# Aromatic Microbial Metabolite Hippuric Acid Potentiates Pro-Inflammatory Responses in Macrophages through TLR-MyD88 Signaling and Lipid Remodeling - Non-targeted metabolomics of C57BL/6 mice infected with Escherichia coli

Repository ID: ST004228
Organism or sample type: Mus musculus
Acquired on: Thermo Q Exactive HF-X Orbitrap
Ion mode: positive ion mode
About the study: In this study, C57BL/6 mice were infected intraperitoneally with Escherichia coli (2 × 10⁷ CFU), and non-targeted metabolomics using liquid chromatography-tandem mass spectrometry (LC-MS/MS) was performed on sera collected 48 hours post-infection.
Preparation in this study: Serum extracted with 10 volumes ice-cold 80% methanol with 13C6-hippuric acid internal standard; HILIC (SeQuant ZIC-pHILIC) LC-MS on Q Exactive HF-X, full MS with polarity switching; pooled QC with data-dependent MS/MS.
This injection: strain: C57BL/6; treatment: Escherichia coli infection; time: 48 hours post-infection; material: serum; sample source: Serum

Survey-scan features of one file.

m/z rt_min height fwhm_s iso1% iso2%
126.0553 6.81 4.3e5 34 - -
275.1606 6.81 2.4e5 10 - -
132.0659 6.81 2.4e5 41 - -
59.0607 6.83 2.3e6 20 - -
188.1286 6.83 1.9e6 17 12 -
177.0874 6.83 8.8e5 8 - -
104.0766 6.83 3.8e5 12 - -
314.1602 6.83 2.6e5 24 - -
100.0396 6.83 2.5e5 27 - -
104.0733 6.84 1.4e6 5 - -
194.0487 6.84 6.1e5 28 - -
151.0969 6.86 4.7e6 15 - -
672.1811 6.86 8.2e5 34 - -
304.1759 6.86 7.1e5 12 16 18
244.1184 6.86 5.1e5 20 - -
127.0506 6.88 5.6e6 8 6 -
245.1614 6.88 4.5e5 16 - -
226.1079 6.88 3.1e5 81 - -
168.0660 6.88 2.9e5 28 - -
236.0594 6.88 2.6e5 14 - -
105.0680 6.90 8.9e5 15 - -
497.1345 6.90 4.2e5 11 - -
81.0450 6.90 3.7e5 8 - -
332.1709 6.90 3.5e5 12 - -
246.1341 6.90 2.5e5 80 - -
58.0655 6.92 2.0e6 15 - -
455.1813 6.92 3.9e5 11 - -
295.1294 6.94 5.3e6 8 12 -
204.0872 6.94 4.4e6 23 7 -
674.1365 6.94 7.8e5 39 - -
267.0592 6.94 7.7e5 17 - -
651.1467 6.94 3.1e5 41 - -
654.1511 6.94 2.8e5 37 - -
207.1025 6.94 2.5e5 12 - -
146.0274 6.96 6.9e5 143 - -
409.1877 6.96 5.7e5 9 - -
170.0604 6.96 3.5e5 12 - -
416.1855 6.96 2.8e5 11 - -
133.0611 6.98 4.6e6 6 - -
186.0766 6.98 1.4e6 24 8 -
132.0811 6.98 7.3e5 11 - -
238.0748 6.98 6.8e5 14 - -
212.0702 6.98 3.7e5 51 - -
222.0977 6.99 1.6e6 38 10 10
144.0812 6.99 8.9e5 11 - -
126.0552 6.99 7.7e5 7 - -
212.1197 6.99 3.8e5 7 - -
51.2737 6.99 3.5e5 12 - -
205.0918 6.99 3.5e5 10 - -
245.0773 7.01 5.1e6 12 10 -
206.1010 7.01 4.3e6 11 5 -
146.0604 7.01 1.9e6 11 7 -
209.0562 7.01 1.7e6 10 7 -
227.0796 7.01 1.1e6 13 15 -
104.0796 7.01 4.6e5 7 - -
51.2740 7.01 2.9e5 12 - -
129.0913 7.01 2.4e5 70 - -
162.0765 7.03 9.2e5 10 - -
159.0921 7.03 9.1e5 13 - -
155.0454 7.03 7.5e5 10 - -
74.0966 7.03 5.9e5 60 - -
179.0455 7.03 4.6e5 11 - -
709.0741 7.03 4.4e5 13 - -
212.1051 7.03 3.4e5 61 - -
174.1606 7.03 2.8e5 21 - -
205.1035 7.03 2.6e5 11 - -
132.1023 7.05 4.2e6 11 - -
148.0972 7.05 2.7e6 17 8 -
212.0907 7.05 1.6e6 21 - -
313.9837 7.05 8.1e5 19 - -
217.1551 7.05 7.5e5 11 - -
184.0722 7.05 2.9e5 8 - -
130.0655 7.05 2.9e5 13 - -
711.0708 7.07 8.5e5 16 - -
183.0439 7.07 3.0e5 8 - -
219.1233 7.07 2.7e5 15 - -
206.0948 7.07 2.5e5 16 - -
218.1756 7.07 2.4e5 12 - -
122.0821 7.09 3.0e6 6 - -
118.0826 7.09 5.7e5 15 - -
137.0965 7.09 2.5e5 21 - -
91.0545 7.11 1.7e6 82 9 -
134.1179 7.11 1.1e6 34 - -
652.1545 7.11 8.8e5 42 - -
134.0451 7.11 3.0e5 4 - -
224.0591 7.11 2.4e5 15 - -
113.0348 7.13 1.5e6 10 - -
713.0682 7.13 9.8e5 15 - -
715.0652 7.13 6.9e5 15 - -
717.0622 7.13 4.5e5 17 - -
236.1497 7.13 4.4e5 15 - -
235.1658 7.14 6.6e5 4 - -
140.0686 7.14 6.5e5 6 - -
667.1856 7.14 5.2e5 35 35 -
183.1021 7.14 3.7e5 32 - -
162.0506 7.14 3.0e5 7 - -
345.0934 7.16 2.5e6 8 19 -
53.0231 7.16 2.1e6 81 - -
53.0235 7.16 1.8e6 129 - -
334.1865 7.16 9.3e5 17 22 -
155.0431 7.16 5.8e5 8 - -
134.0582 7.16 4.7e5 9 - -
675.1395 7.16 3.8e5 13 - -
196.0973 7.16 3.5e5 10 - -
169.0612 7.16 3.5e5 17 - -
125.1077 7.16 3.4e5 65 - -
153.0914 7.16 2.7e5 35 - -
72.0446 7.16 2.5e5 9 - -
213.0953 7.18 1.0e6 37 - -
154.1342 7.18 5.9e5 9 - -
95.0858 7.18 4.2e5 35 - -
180.0694 7.18 3.1e5 11 - -
244.1119 7.18 2.9e5 11 - -
250.1402 7.20 2.1e6 8 10 -
176.1286 7.20 6.6e5 15 - -
143.0819 7.20 6.1e5 17 - -
196.0642 7.20 4.5e5 14 - -
653.1579 7.20 4.2e5 13 - -
256.1540 7.20 2.4e5 6 - -
147.0478 7.22 5.7e6 10 5 4
198.1242 7.22 4.0e6 11 8 4
84.0810 7.22 1.9e6 8 - -
73.0843 7.22 1.2e6 11 - -
276.1269 7.22 1.0e6 9 - -
748.2315 7.22 9.0e5 7 41 -
215.0947 7.22 6.2e5 53 - -
236.1246 7.22 4.2e5 9 - -
212.1197 7.22 4.0e5 14 - -
660.0226 7.22 3.3e5 5 - -
96.0810 7.22 3.0e5 12 - -
230.1141 7.22 2.9e5 14 - -
210.0800 7.22 2.5e5 14 - -
292.0853 7.22 2.4e5 12 - -
77.0914 7.24 3.4e6 12 - -
123.0970 7.24 1.1e6 12 - -
159.1132 7.24 9.3e5 12 - -
356.2186 7.24 6.3e5 11 - -
104.1073 7.24 6.1e5 10 - -
163.0757 7.24 4.4e5 141 - -
367.0754 7.24 3.1e5 8 - -
155.0819 7.24 3.0e5 14 - -
367.1441 7.24 2.7e5 11 - -
733.2570 7.26 4.6e6 10 43 13
160.0972 7.26 1.3e6 17 - -
119.0836 7.26 9.4e5 8 - -
329.1746 7.26 8.1e5 12 - -
739.2710 7.26 4.5e5 9 45 -
205.1188 7.26 3.6e5 15 - -
199.0970 7.26 3.6e5 29 - -
55.0546 7.26 3.0e5 10 - -
212.1132 7.26 3.0e5 24 - -
117.7142 7.26 2.5e5 9 - -
118.4606 7.26 2.4e5 14 - -
302.1603 7.28 6.2e5 10 - -
731.2613 7.28 4.1e5 7 34 -
118.0927 7.28 3.6e5 6 - -
132.1022 7.29 4.7e6 5 - -
141.1138 7.29 4.6e6 19 - -
190.1078 7.29 4.2e6 99 - -
202.1806 7.29 3.5e6 5 - -
198.0880 7.29 3.4e6 5 - -
130.0502 7.29 2.9e6 5 - -
166.0866 7.29 2.1e6 5 - -
676.2102 7.29 2.1e6 5 - -
70.0653 7.29 1.4e6 5 - -
120.0808 7.29 1.1e6 9 - -
86.0967 7.29 9.6e5 5 - -
139.1194 7.29 8.0e5 6 - -
118.0976 7.29 5.7e5 7 - -
147.0767 7.29 3.1e5 10 - -
172.1165 7.31 1.2e6 152 - -
262.1290 7.31 7.5e5 21 - -
193.1340 7.31 6.1e5 97 - -
616.1483 7.31 4.4e5 14 - -
188.1034 7.31 4.2e5 11 - -
139.0757 7.31 2.8e5 23 - -
155.0707 7.31 2.7e5 14 - -
418.1574 7.33 3.0e6 12 18 -
202.0826 7.33 1.1e6 10 - -
117.0679 7.33 6.9e5 5 - -
276.1446 7.33 4.1e5 10 - -
282.1468 7.33 3.4e5 12 - -
114.0917 7.35 5.2e6 33 - -
203.1395 7.35 3.1e6 11 11 -
124.0889 7.35 5.3e5 6 - -
241.1128 7.35 2.7e5 11 - -
216.1235 7.35 2.6e5 21 - -
131.1627 7.37 3.3e5 16 - -
75.0758 7.39 4.3e6 7 - -
117.0678 7.39 1.5e6 6 - -
157.0976 7.39 5.6e5 15 - -
240.1095 7.41 2.0e6 12 - -
124.0396 7.41 3.0e5 27 - -
327.1589 7.43 2.0e6 14 15 -
204.1234 7.43 1.6e6 6 - -
115.7081 7.43 3.6e5 6 - -
161.0965 7.43 3.6e5 7 - -
116.4353 7.43 3.4e5 10 - -
257.1501 7.43 2.9e5 47 - -
309.1483 7.43 2.9e5 10 - -
75.0758 7.45 4.5e6 7 - -
731.2412 7.45 3.9e6 11 44 -
737.2550 7.45 1.8e6 11 32 -
121.0877 7.45 1.4e6 12 - -
333.1729 7.45 8.4e5 14 - -
231.1344 7.45 7.2e5 9 - -
199.1698 7.45 6.6e5 60 - -
163.1114 7.45 3.3e5 10 - -
98.0603 7.45 2.6e5 23 - -
195.1232 7.46 3.4e6 9 - -
122.0872 7.46 1.9e6 8 13 52
237.1482 7.46 6.8e5 11 - -
194.0486 7.46 4.3e5 11 - -
122.0791 7.46 4.0e5 8 - -
122.0901 7.46 3.9e5 3 - -
656.1705 7.46 3.1e5 18 - -
729.2455 7.46 2.8e5 9 - -
422.1291 7.46 2.7e5 12 - -
127.0869 7.46 2.6e5 8 - -
137.0462 7.48 5.1e5 10 - -
213.0162 7.48 2.4e5 8 - -
116.0690 7.50 3.5e6 6 - -
116.0608 7.50 9.3e5 6 - -
222.1129 7.50 5.2e5 94 - -
231.1709 7.50 4.2e5 16 - -
111.0554 7.50 3.2e5 9 - -
343.1616 7.50 3.1e5 10 - -
191.1476 7.50 2.4e5 12 - -
75.0759 7.52 2.8e6 7 - -
271.1657 7.52 3.6e5 16 - -
163.0717 7.52 2.6e5 10 - -
304.1395 7.52 2.4e5 16 - -
136.1053 7.54 6.0e5 21 - -
59.0607 7.56 2.7e6 37 - -
100.0760 7.56 2.4e6 14 7 -
190.1443 7.56 2.2e6 12 - -
288.1446 7.56 7.6e5 21 - -
232.1184 7.56 3.3e5 23 - -
173.1370 7.56 3.3e5 106 - -
540.2731 7.56 2.8e5 15 - -
317.0985 7.56 2.7e5 10 - -
212.0900 7.58 1.4e6 21 - -
202.0715 7.58 7.0e5 9 - -
95.0606 7.58 5.8e5 42 - -
228.1963 7.58 3.5e5 53 - -
152.1285 7.60 2.7e6 192 - -
192.0660 7.60 1.0e6 11 12 -
345.0934 7.60 7.2e5 10 - -
225.1320 7.60 5.9e5 79 - -
97.0763 7.60 3.0e5 9 - -
204.1235 7.61 3.7e6 5 - -
114.0665 7.61 3.0e6 5 - -
132.1022 7.61 2.1e6 5 - -
153.0662 7.61 1.4e6 5 - -
130.0503 7.61 1.3e6 5 - -
166.0867 7.61 9.9e5 5 - -
676.2102 7.61 9.7e5 5 26 -
126.1029 7.61 6.8e5 12 - -
128.0709 7.61 6.2e5 18 - -
86.0967 7.61 5.6e5 6 - -
171.0900 7.61 5.1e5 12 - -
138.0553 7.61 4.9e5 7 - -
139.1194 7.61 3.7e5 10 - -
109.0764 7.61 3.6e5 19 - -
146.0605 7.61 3.1e5 10 - -
253.0823 7.61 2.7e5 11 - -
195.1232 7.63 3.3e6 9 - -
332.1707 7.63 5.5e5 11 - -
96.0685 7.63 4.3e5 12 - -
170.0885 7.63 3.9e5 6 - -
246.1089 7.63 3.3e5 9 - -
169.0361 7.65 3.5e6 9 - -
143.0819 7.65 1.5e6 15 - -
171.1494 7.65 6.1e5 5 - -
383.0952 7.65 3.7e5 10 - -
167.0707 7.65 3.3e5 10 - -
146.1179 7.67 3.8e6 6 - -
203.0530 7.67 9.9e5 12 - -
126.0917 7.67 5.5e5 14 - -
198.0977 7.67 4.5e5 8 - -
111.0556 7.67 3.2e5 29 - -
315.0827 7.67 2.4e5 5 - -
86.0603 7.69 2.0e6 25 - -
205.1188 7.69 1.6e6 28 - -
84.0810 7.69 1.4e6 11 - -
378.1398 7.69 1.2e6 10 - -
236.1133 7.69 3.5e5 123 - -
171.1746 7.71 3.6e6 10 - -
171.1771 7.71 7.6e5 9 - -
162.0957 7.71 5.5e5 6 - -
212.0714 7.71 3.9e5 35 - -
195.1231 7.73 3.1e6 5 - -
204.1234 7.73 1.7e6 6 - -
250.0748 7.73 7.7e5 11 - -
256.1660 7.73 4.2e5 140 - -
229.1440 7.73 3.4e5 35 - -
105.0338 7.73 2.5e5 12 - -
170.1632 7.75 4.7e6 12 - -
172.1666 7.75 2.3e6 11 8 9
114.0665 7.75 1.5e6 5 - -
334.1864 7.75 1.1e6 16 - -
276.1963 7.75 7.6e5 161 - -
171.8223 7.75 6.3e5 7 - -
85.0286 7.75 6.3e5 12 - -
155.1070 7.75 6.0e5 161 - -
64.1029 7.75 6.0e5 11 - -
170.5200 7.75 5.8e5 6 - -
214.1023 7.75 3.7e5 27 - -
107.0494 7.75 3.4e5 26 - -
89.0793 7.75 2.7e5 63 - -
125.0964 7.75 2.7e5 61 - -
68.1293 7.75 2.5e5 6 - -
142.0867 7.75 2.5e5 54 - -
184.0974 7.75 2.5e5 10 - -
111.1481 7.77 1.7e6 14 - -
103.0392 7.77 1.7e6 12 - -
163.1099 7.77 9.9e5 11 - -
247.0581 7.77 5.7e5 7 - -
119.0858 7.77 3.4e5 17 - -
246.1341 7.77 3.1e5 5 - -
64.1023 7.77 2.4e5 14 - -
171.1649 7.78 5.5e6 10 20 3
419.1391 7.78 2.6e6 12 21 -
162.1091 7.78 2.2e6 11 - -
171.1571 7.78 1.3e6 9 - -
171.1612 7.78 1.2e6 9 - -
171.1820 7.78 1.2e6 9 - -
171.1785 7.78 1.0e6 11 - -
102.0916 7.78 8.5e5 14 - -
162.1295 7.78 6.8e5 9 - -
162.1056 7.78 6.3e5 11 - -
184.0859 7.78 4.5e5 12 - -
162.1228 7.78 4.4e5 12 - -
375.1490 7.78 3.3e5 10 - -
157.1703 7.78 2.9e5 26 - -
400.2449 7.78 2.7e5 42 - -
171.1659 7.80 4.2e6 9 - -
171.1520 7.80 1.5e6 12 - -
130.0679 7.80 1.4e6 6 - -
171.1624 7.80 1.3e6 9 - -
88.0396 7.80 8.3e5 11 - -
171.1859 7.80 7.2e5 19 - -
162.1066 7.80 5.5e5 10 - -
423.1835 7.80 4.5e5 27 - -
58.0646 7.80 3.6e5 26 - -
104.0681 7.80 3.4e5 9 - -
212.0767 7.80 3.3e5 23 - -
176.1286 7.80 3.0e5 17 - -
445.1207 7.80 2.6e5 108 - -
177.0550 7.82 1.1e6 142 - -
275.1354 7.82 6.4e5 12 - -
230.1028 7.82 4.9e5 26 - -
182.0861 7.82 3.9e5 8 - -
420.1625 7.82 3.6e5 15 - -
188.1286 7.82 2.4e5 24 - -
161.0925 7.84 3.1e6 10 - -
195.1232 7.84 3.1e6 14 - -
127.0764 7.84 1.1e6 12 - -
111.1172 7.84 5.7e5 36 - -
393.1696 7.84 5.0e5 10 - -
144.0966 7.84 4.7e5 6 - -
87.0443 7.84 3.5e5 27 - -
203.0157 7.84 3.1e5 26 - -
365.2078 7.84 3.1e5 20 - -
209.1905 7.84 2.6e5 34 - -
264.0905 7.84 2.5e5 7 - -
151.1121 7.84 2.4e5 16 - -
174.0852 7.86 5.5e6 11 - -
88.0760 7.86 5.1e6 51 - -
123.0444 7.86 4.9e6 11 7 -
224.1286 7.86 4.7e6 86 - -
119.0495 7.86 2.5e6 10 6 -
130.0679 7.86 2.2e6 5 - -
194.1180 7.86 2.0e6 164 - -
147.0444 7.86 1.8e6 11 13 -
95.0495 7.86 9.8e5 11 - -
118.0654 7.86 6.2e5 12 - -
98.0780 7.86 6.1e5 12 - -
101.0601 7.86 6.0e5 14 - -
134.0815 7.86 4.3e5 18 - -
344.0917 7.86 4.0e5 8 - -
399.2513 7.86 4.0e5 10 - -
204.0637 7.86 3.6e5 8 - -
403.1970 7.86 3.3e5 12 - -
280.2641 7.86 3.1e5 12 - -
373.1829 7.86 3.0e5 6 - -
109.0651 7.86 2.9e5 15 - -
141.0914 7.86 2.9e5 52 - -
225.0874 7.86 2.6e5 11 - -
91.0545 7.88 2.8e6 15 6 -
191.1055 7.88 2.5e6 11 - -
156.0747 7.88 9.5e5 8 - -
173.0813 7.88 8.8e5 86 - -
58.0653 7.88 5.6e5 12 - -
101.0696 7.88 4.4e5 11 - -
121.0651 7.88 3.9e5 15 - -
142.0502 7.88 3.1e5 19 - -
249.1854 7.88 2.7e5 18 - -
202.0716 7.88 2.4e5 9 - -
169.1269 7.90 2.8e5 8 - -
